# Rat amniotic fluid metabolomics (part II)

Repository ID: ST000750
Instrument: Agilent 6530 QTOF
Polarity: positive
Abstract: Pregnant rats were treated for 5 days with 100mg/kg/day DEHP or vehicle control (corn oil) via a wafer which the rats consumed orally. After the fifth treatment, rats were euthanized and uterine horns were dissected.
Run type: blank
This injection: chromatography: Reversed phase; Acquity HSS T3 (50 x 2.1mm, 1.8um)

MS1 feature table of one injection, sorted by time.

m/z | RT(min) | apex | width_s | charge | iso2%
552.433 | 26.79 | 3.7e3 | 17 | 1 | -
872.652 | 26.80 | 1.8e4 | 8 | 1 | -
444.812 | 26.81 | 6.4e3 | 10 | - | -
903.746 | 26.81 | 5.1e3 | 114 | - | -
173.962 | 26.81 | 4.7e3 | 139 | - | -
893.722 | 26.82 | 5.1e3 | 30 | 1 | -
735.579 | 26.83 | 1.1e4 | 16 | 1 | 28
127.966 | 26.83 | 7.3e3 | 5 | - | -
666.605 | 26.85 | 1.4e4 | 9 | - | -
652.589 | 26.85 | 7.1e3 | 9 | 1 | 16
339.290 | 26.85 | 6.6e3 | 7 | 1 | -
638.574 | 26.85 | 1.5e4 | 7 | 1 | -
705.500 | 26.85 | 7.5e3 | 7 | 1 | 17
330.250 | 26.86 | 1.9e4 | 8 | 2 | -
659.503 | 26.86 | 4.6e3 | 10 | 1 | -
763.180 | 26.86 | 4.1e3 | 7 | 1 | 65
603.537 | 26.87 | 2.2e4 | 7 | 1 | 14
827.700 | 26.88 | 1.9e4 | 7 | 1 | 19
667.547 | 26.89 | 1.5e4 | 5 | 1 | 16
693.545 | 26.89 | 9.8e3 | 8 | 1 | -
144.978 | 26.89 | 4.1e3 | 31 | - | -
433.327 | 26.90 | 6.8e3 | 9 | 2 | -
849.677 | 26.90 | 6.0e3 | 9 | - | -
369.352 | 26.92 | 1.1e4 | 35 | 1 | -
127.981 | 26.92 | 6.1e3 | 15 | - | -
826.667 | 26.92 | 4.5e3 | 13 | - | -
169.985 | 26.93 | 6.6e3 | 139 | - | -
185.110 | 26.94 | 4.2e3 | 37 | - | -
734.645 | 26.95 | 6.0e3 | 31 | - | -
127.957 | 26.96 | 8.2e3 | 17 | - | -
803.688 | 26.98 | 4.8e3 | 11 | - | -
185.990 | 26.98 | 4.6e3 | 35 | - | -
823.665 | 26.99 | 1.8e4 | 7 | 1 | 19
420.319 | 27.00 | 1.6e4 | 10 | - | -
801.683 | 27.00 | 2.8e4 | 10 | 1 | -
837.676 | 27.01 | 4.2e3 | 8 | 1 | -
420.821 | 27.02 | 8.4e3 | 11 | 2 | -
715.551 | 27.03 | 4.6e3 | 8 | 1 | 35
139.987 | 27.03 | 3.7e3 | 59 | - | -
710.644 | 27.04 | 6.0e3 | 19 | - | -
